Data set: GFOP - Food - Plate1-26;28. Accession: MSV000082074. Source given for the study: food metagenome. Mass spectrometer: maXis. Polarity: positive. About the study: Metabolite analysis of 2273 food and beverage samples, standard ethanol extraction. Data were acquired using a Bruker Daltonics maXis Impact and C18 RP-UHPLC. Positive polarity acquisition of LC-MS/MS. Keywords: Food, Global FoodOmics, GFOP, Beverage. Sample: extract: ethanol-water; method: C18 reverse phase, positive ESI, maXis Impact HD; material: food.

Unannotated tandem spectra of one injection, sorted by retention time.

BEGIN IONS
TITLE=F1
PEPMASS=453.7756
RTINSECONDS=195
70.0670 215
86.0969 98
129.1014 999
141.1012 281
147.1126 198
169.0953 288
169.1327 242
171.1105 282
183.1446 130
199.1087 107
211.1479 109
218.1507 108
228.1682 103
252.1305 124
270.1415 171
315.2023 223
323.1717 123
353.2155 113
END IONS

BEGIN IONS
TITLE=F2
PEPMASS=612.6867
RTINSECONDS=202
70.0662 261
129.1014 549
141.1010 645
157.0961 619
169.0969 999
169.1326 606
185.0910 771
197.1270 348
226.1541 909
256.1269 410
286.1737 494
353.1814 467
365.2173 200
440.2146 202
581.3276 651
582.3331 222
589.0091 227
608.3021 255
END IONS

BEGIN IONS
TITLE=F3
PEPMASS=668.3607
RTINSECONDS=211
143.1158 34
155.0820 59
185.0930 56
213.0862 178
214.0894 43
286.1757 999
287.1787 208
310.1357 36
367.1662 43
401.2016 125
402.2071 33
498.2547 429
499.2560 209
500.2731 32
540.0015 49
622.0259 580
623.0282 72
668.3587 107
END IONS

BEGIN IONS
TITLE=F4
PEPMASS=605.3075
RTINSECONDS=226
86.0957 174
128.1075 109
129.1006 105
133.0604 121
159.0897 464
169.0955 62
173.1273 999
174.1318 89
183.1497 127
185.0904 49
201.1222 213
216.1102 114
226.1185 93
229.1225 45
244.0941 151
315.1427 103
358.1774 50
376.1458 48
END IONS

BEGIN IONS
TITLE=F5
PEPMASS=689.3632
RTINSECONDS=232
169.0951 74
169.1329 664
171.1123 234
197.1283 875
198.1308 76
216.0972 192
268.1663 75
270.1787 120
279.1325 939
302.1119 78
319.1370 139
344.1960 999
345.1980 119
350.1685 166
371.2267 110
387.2370 263
415.2339 792
416.2365 78
END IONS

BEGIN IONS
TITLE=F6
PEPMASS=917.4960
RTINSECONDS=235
271.1365 137
329.1431 107
382.1833 116
400.1841 512
401.1846 114
428.2102 178
454.2245 122
471.2514 217
499.2511 471
500.2542 228
586.2840 245
655.3056 248
673.3176 182
768.3911 469
769.3889 214
786.4036 340
787.4036 145
917.4946 999
END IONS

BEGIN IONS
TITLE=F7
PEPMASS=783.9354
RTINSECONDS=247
86.0971 27
126.0535 32
183.1486 43
195.1135 28
211.1434 64
219.1358 37
308.1964 71
316.1868 154
413.2391 999
414.2444 266
415.2438 28
422.2097 31
471.7417 56
521.2765 40
521.7893 32
526.3236 45
626.3463 29
783.9309 34
END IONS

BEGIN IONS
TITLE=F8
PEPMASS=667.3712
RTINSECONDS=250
116.0706 118
187.1073 122
197.1305 56
243.1312 58
268.1674 56
298.1380 82
482.2581 76
496.2752 82
539.3138 75
539.9963 50
567.3062 79
622.0265 999
623.0362 149
END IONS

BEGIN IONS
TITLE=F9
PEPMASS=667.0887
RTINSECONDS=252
86.0972 54
129.1043 58
342.1822 56
358.2154 57
439.2303 56
524.3240 50
540.0068 61
552.3190 100
558.0140 51
570.3294 97
571.3300 73
622.0297 999
623.0284 149
END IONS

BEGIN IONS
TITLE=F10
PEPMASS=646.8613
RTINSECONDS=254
86.0966 31
120.0807 29
129.1015 30
201.1195 24
333.0619 999
334.0647 471
335.0597 263
336.0635 40
337.1054 157
338.1075 25
538.8084 26
552.8073 21
553.2983 20
595.3427 28
646.8583 27
END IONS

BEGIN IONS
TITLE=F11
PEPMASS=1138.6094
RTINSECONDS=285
183.1529 93
197.1294 88
211.1372 101
262.0988 70
340.1866 212
454.2342 78
455.2109 110
472.2420 999
473.2430 253
487.2598 138
488.2491 84
591.3616 96
601.2869 114
727.3719 215
728.3947 107
958.4908 284
959.4955 184
1077.6005 73
END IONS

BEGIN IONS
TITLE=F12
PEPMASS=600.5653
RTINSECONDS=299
120.0796 999
140.1426 940
141.1463 378
214.1547 382
460.4058 755
487.4187 539
END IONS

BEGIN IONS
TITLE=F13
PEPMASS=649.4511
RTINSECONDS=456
134.0845 13
184.0723 37
337.0989 12
649.4498 999
END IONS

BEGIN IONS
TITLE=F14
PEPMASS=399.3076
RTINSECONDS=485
147.1161 49
175.0142 412
184.0730 118
231.0759 221
264.2677 103
311.2933 53
399.3087 999
END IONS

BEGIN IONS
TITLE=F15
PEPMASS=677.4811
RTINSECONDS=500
184.0730 166
367.1907 32
677.4811 999
END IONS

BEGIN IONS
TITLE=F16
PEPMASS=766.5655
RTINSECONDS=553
184.0723 999
185.0742 73
339.2851 36
340.2897 23
341.3008 29
625.5187 222
626.5210 101
764.5460 24
766.5696 49
END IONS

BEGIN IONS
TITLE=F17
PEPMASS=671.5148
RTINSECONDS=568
81.0695 65
126.0311 47
179.1782 116
257.2257 214
258.2293 36
274.2499 187
275.2512 38
350.3043 190
351.3058 51
510.4679 56
516.4819 32
528.4776 326
529.4824 160
530.4937 42
546.4879 999
547.4930 345
548.4951 71
653.4971 38
END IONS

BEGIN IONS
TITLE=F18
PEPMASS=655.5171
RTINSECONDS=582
81.0703 58
95.0857 45
109.1010 37
123.1159 37
179.1781 77
256.2643 39
257.2253 130
274.2520 213
275.2554 44
334.3091 197
335.3123 64
512.4810 479
513.4862 190
516.4769 39
530.4926 999
531.4963 369
532.4969 71
637.5078 34
END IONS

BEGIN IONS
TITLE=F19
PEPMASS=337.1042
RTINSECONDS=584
86.0960 51
95.0840 36
96.0819 41
104.1068 35
121.0997 32
125.0005 125
184.0726 999
185.0754 46
186.0805 34
236.2369 651
237.2397 160
337.1050 76
END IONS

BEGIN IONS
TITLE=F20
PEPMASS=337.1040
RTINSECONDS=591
82.0658 103
88.0773 144
125.0000 115
184.0710 999
185.0738 108
236.2385 605
237.2418 156
337.1028 238
END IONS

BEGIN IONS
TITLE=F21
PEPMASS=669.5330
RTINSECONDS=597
81.0700 61
95.0858 42
109.1010 42
140.0456 66
179.1795 85
184.0738 75
256.2604 25
257.2257 52
274.2516 107
275.2547 26
334.3091 148
335.3123 43
512.4821 336
513.4856 154
514.4908 41
530.4924 999
531.4970 377
532.5027 73
END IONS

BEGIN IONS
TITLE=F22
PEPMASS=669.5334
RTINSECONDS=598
81.0702 43
95.0854 35
109.1007 37
140.0459 86
179.1784 87
184.0716 36
256.2619 35
257.2250 79
274.2526 76
275.2566 25
334.3096 139
335.3115 43
512.4833 322
513.4860 145
514.4907 25
530.4938 999
531.4970 411
532.4993 84
END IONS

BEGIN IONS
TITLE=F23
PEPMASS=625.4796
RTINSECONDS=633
393.9698 24
455.9911 29
477.9868 45
540.0038 132
541.0104 27
558.0140 49
622.0283 999
623.0305 265
END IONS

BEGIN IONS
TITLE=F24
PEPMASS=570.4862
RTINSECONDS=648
570.4849 999
END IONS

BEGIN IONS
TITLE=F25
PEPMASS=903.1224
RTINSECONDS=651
99.0817 20
117.0912 33
157.0991 16
175.1280 19
283.9989 17
305.9880 22
389.2523 30
447.2974 24
505.3428 21
563.3811 29
564.3802 18
621.4214 27
679.4688 36
737.5031 33
738.5034 17
795.5434 22
901.6032 35
903.1247 999
END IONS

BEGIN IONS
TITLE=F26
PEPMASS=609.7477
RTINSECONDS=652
236.2365 72
250.2530 53
331.2101 48
389.2502 85
409.2613 42
447.2924 55
505.3311 42
609.7467 999
END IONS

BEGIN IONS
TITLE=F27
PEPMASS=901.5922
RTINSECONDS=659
200.1177 39
359.2197 34
475.2897 42
533.3202 64
591.3740 40
649.4016 36
650.4196 24
707.4654 37
708.4597 29
823.5322 28
899.1241 63
899.6073 48
901.5963 999
END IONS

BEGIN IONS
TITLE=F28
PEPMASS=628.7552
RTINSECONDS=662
389.2535 45
409.7663 31
438.2871 62
447.2867 29
467.8120 30
468.3088 28
563.3803 43
621.4147 39
628.7593 999
END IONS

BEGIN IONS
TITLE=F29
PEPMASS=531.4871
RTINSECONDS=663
531.3629 63
531.4171 98
531.4854 999
END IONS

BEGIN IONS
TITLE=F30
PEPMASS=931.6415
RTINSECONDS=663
117.0901 42
157.1121 17
175.1303 46
186.1240 25
302.1984 17
447.2892 18
563.3743 47
621.4224 26
679.4608 46
680.4702 24
737.5038 35
795.5400 30
853.5726 19
929.1607 24
931.6454 999
END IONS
